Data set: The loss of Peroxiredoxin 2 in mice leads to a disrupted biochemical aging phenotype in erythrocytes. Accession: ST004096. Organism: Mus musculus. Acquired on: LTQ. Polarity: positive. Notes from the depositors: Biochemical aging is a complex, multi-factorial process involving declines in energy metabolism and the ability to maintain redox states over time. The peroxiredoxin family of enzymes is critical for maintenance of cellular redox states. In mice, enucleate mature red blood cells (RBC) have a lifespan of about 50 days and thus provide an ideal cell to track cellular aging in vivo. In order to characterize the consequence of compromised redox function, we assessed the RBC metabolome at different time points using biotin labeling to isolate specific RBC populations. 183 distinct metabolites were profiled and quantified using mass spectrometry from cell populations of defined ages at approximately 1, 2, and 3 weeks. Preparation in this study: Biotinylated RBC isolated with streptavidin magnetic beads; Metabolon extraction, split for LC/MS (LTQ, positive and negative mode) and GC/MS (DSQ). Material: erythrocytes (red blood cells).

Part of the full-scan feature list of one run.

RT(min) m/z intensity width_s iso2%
0.54 151.0 1.4e5 4 -
0.54 105.0 1.1e5 4 -
0.54 166.9 8.2e4 4 -
0.57 147.1 2.8e5 2 -
0.58 146.2 2.7e5 6 -
0.61 378.7 1.1e5 5 -
0.62 530.7 1.2e5 4 -
0.62 446.8 8.0e4 5 -
0.62 666.5 7.5e4 3 -
0.63 462.7 2.0e5 4 16
0.63 614.5 1.6e5 3 28
0.63 750.5 8.6e4 4 -
0.64 410.6 2.9e5 4 18
0.64 478.6 2.7e5 4 25
0.64 546.6 2.5e5 3 23
0.64 646.5 1.8e5 2 -
0.64 682.5 1.6e5 3 23
0.64 578.6 1.3e5 2 -
0.64 698.5 1.2e5 4 -
0.64 782.4 1.1e5 3 -
0.64 766.5 1.1e5 4 -
0.64 834.5 1.0e5 2 -
0.64 109.0 1.0e5 4 -
0.64 730.5 7.8e4 2 -
0.64 107.0 1.1e6 4 -
0.64 190.8 9.0e5 3 15
0.64 122.9 7.1e5 3 -
0.64 168.8 5.1e5 3 -
0.64 258.9 4.3e5 4 19
0.64 152.9 4.1e5 3 -
0.64 342.7 3.8e5 3 20
0.64 242.9 3.7e5 4 12
0.64 326.7 3.6e5 4 19
0.64 274.8 3.3e5 3 -
0.64 206.9 2.6e5 3 -
0.64 562.5 2.3e5 3 -
0.64 630.5 2.3e5 3 -
0.64 227.0 2.3e5 4 -
0.64 494.6 2.2e5 3 30
0.64 159.0 2.2e5 5 -
0.64 310.8 2.1e5 5 -
0.64 426.7 1.6e5 4 -
0.64 358.7 1.6e5 4 -
0.64 714.4 1.6e5 3 -
0.64 510.6 1.3e5 3 -
0.64 598.6 1.2e5 4 21
0.64 125.0 1.1e5 4 -
0.64 662.4 9.7e4 2 -
0.64 290.8 9.0e4 4 -
0.64 564.6 8.7e4 2 -
0.64 294.9 8.5e4 5 -
0.65 189.2 1.7e6 2 -
0.65 175.0 7.3e5 4 -
0.65 236.1 1.0e5 2 16
0.65 211.2 7.7e4 2 -
0.65 104.1 5.3e6 1 -
0.65 164.0 1.8e5 1 28
0.65 198.1 9.5e4 1 -
0.65 186.0 9.3e4 1 -
0.65 156.1 7.8e4 1 -
0.66 134.1 1.6e5 2 -
0.66 143.0 8.8e4 2 -
0.66 185.1 8.5e4 1 -
0.67 147.1 8.6e5 2 -
0.67 126.0 3.9e5 2 -
0.67 210.1 3.1e5 2 -
0.67 226.1 2.8e5 3 -
0.67 184.1 1.1e5 2 -
0.67 312.9 1.0e5 2 -
0.68 205.1 4.2e5 4 -
0.68 258.1 3.9e5 2 -
0.68 285.1 1.6e5 3 -
0.68 397.0 1.3e5 3 -
0.68 277.0 1.0e5 2 -
0.68 396.1 7.8e4 3 -
0.69 170.0 1.1e6 3 4
0.69 285.9 9.4e5 3 4
0.69 162.1 8.9e5 2 -
0.69 356.9 6.5e5 2 -
0.69 202.0 3.8e5 3 18
0.69 148.1 3.7e5 3 -
0.69 374.8 3.6e5 2 7
0.69 152.1 3.5e5 3 -
0.69 339.0 3.3e5 2 4
0.69 356.2 2.8e5 3 -
0.69 187.9 1.8e5 3 -
0.69 374.0 1.6e5 2 -
0.69 151.2 1.5e5 4 -
0.69 220.0 1.4e5 3 -
0.69 338.2 8.8e4 3 -
0.69 219.2 8.1e4 3 -
0.69 118.1 9.4e5 2 15
0.69 187.2 9.5e4 3 -
0.70 176.1 1.9e5 2 -
0.70 201.3 1.4e5 3 -
0.70 472.7 8.9e4 4 -
0.71 279.0 2.7e5 5 -
0.73 146.1 4.1e5 2 -
0.73 132.1 6.2e5 2 -
0.76 116.1 6.2e5 2 -
0.76 162.1 8.2e4 2 -
0.79 230.1 1.3e6 3 5
0.79 457.1 2.1e5 3 -
0.79 459.1 1.1e5 2 15
0.89 278.2 8.4e4 3 -
0.90 160.1 1.3e6 2 -
0.97 118.1 5.4e5 2 -
0.97 244.0 1.1e5 2 -
1.00 219.1 9.1e4 2 -
1.05 204.1 5.0e6 2 1
1.06 487.1 8.0e4 2 11
1.09 170.0 8.7e6 2 1
1.09 338.8 2.0e5 2 -
1.10 694.8 5.6e5 1 -
1.10 348.1 4.3e6 2 3
1.10 226.1 9.4e4 2 -
1.13 153.0 3.4e7 2 4
1.13 304.7 9.3e5 2 -
1.13 338.0 4.2e5 2 -
1.14 150.1 9.2e5 2 -
1.15 515.8 9.2e4 1 -
1.16 364.0 4.5e5 2 2
1.16 670.9 2.7e5 1 6
1.16 114.1 2.4e5 2 -
1.16 308.1 1.0e7 1 7
1.16 614.8 5.6e5 1 13
1.17 123.1 6.3e6 1 1
1.17 655.9 1.8e5 1 -
1.17 484.7 2.2e5 1 -
1.17 443.7 1.5e5 2 -
1.17 258.9 1.4e5 1 -
1.17 697.0 1.1e5 1 -
1.18 137.0 4.7e6 1 -
1.18 272.9 3.4e5 1 2
1.24 348.9 6.8e5 3 2
1.24 404.1 4.5e5 2 6
1.24 696.9 1.8e5 2 8
1.25 262.1 2.5e5 2 3
1.27 202.2 2.5e5 2 -
1.30 153.1 4.6e5 2 -
1.30 360.1 1.1e5 2 5
1.31 124.1 1.2e6 3 2
1.31 290.1 3.2e5 2 -
1.31 129.1 9.0e4 3 -
1.31 107.1 1.1e6 2 1
1.31 138.9 5.3e5 2 -
1.31 130.1 1.9e5 2 -
1.31 147.0 1.4e5 2 -
1.31 138.3 1.0e5 3 -
1.34 276.1 1.3e5 2 -
1.35 307.2 1.8e7 2 1
1.35 186.1 1.3e7 2 1
1.35 613.2 6.8e6 2 13
1.35 920.0 2.3e5 3 -
1.35 370.9 1.4e5 2 12
1.35 705.9 9.1e4 1 -
1.35 921.9 7.7e4 1 -
1.35 182.1 3.5e5 2 -
1.35 918.9 1.8e5 2 -
1.36 428.8 4.5e5 3 -
1.36 245.0 1.1e5 2 -
1.40 388.2 8.6e4 2 8
1.43 218.1 3.2e5 1 -
1.46 132.1 1.1e6 2 2
1.47 177.0 1.4e6 2 2
1.50 138.2 1.4e5 2 -
1.51 135.1 3.9e7 2 1
1.51 268.8 1.5e6 2 4
1.51 266.0 9.8e4 1 -
1.52 132.1 1.5e6 2 -
1.52 402.7 1.1e6 2 -
1.52 536.8 2.3e5 2 3
1.52 268.3 1.7e5 3 -
1.54 126.1 2.8e5 2 -
1.70 191.1 5.6e5 1 -
1.79 225.0 8.6e4 2 -
1.79 191.1 1.3e6 2 2
1.86 174.1 2.5e7 2 1
1.86 347.0 8.9e5 2 2
1.86 346.1 2.3e5 2 -
1.86 172.3 1.3e5 2 -
1.86 233.9 8.1e4 3 -
1.87 247.1 1.5e5 2 6
1.88 166.1 9.1e5 2 -
1.90 100.1 1.9e5 2 -
1.98 212.0 1.5e5 9 -
1.99 195.9 1.6e5 65 -
2.04 220.1 1.8e5 2 -
2.08 205.1 8.2e5 2 -
2.08 225.1 1.9e5 2 -
2.14 279.9 8.6e4 4 -
2.18 129.1 8.4e4 2 -
2.22 210.1 1.9e7 2 2
2.22 419.0 1.2e6 2 5
2.23 209.3 1.9e6 2 -
2.24 298.1 9.9e4 2 -
2.25 205.1 2.5e5 2 -
2.27 316.2 9.2e4 2 -
2.31 130.2 9.7e5 8 -
2.31 240.1 1.1e5 4 -
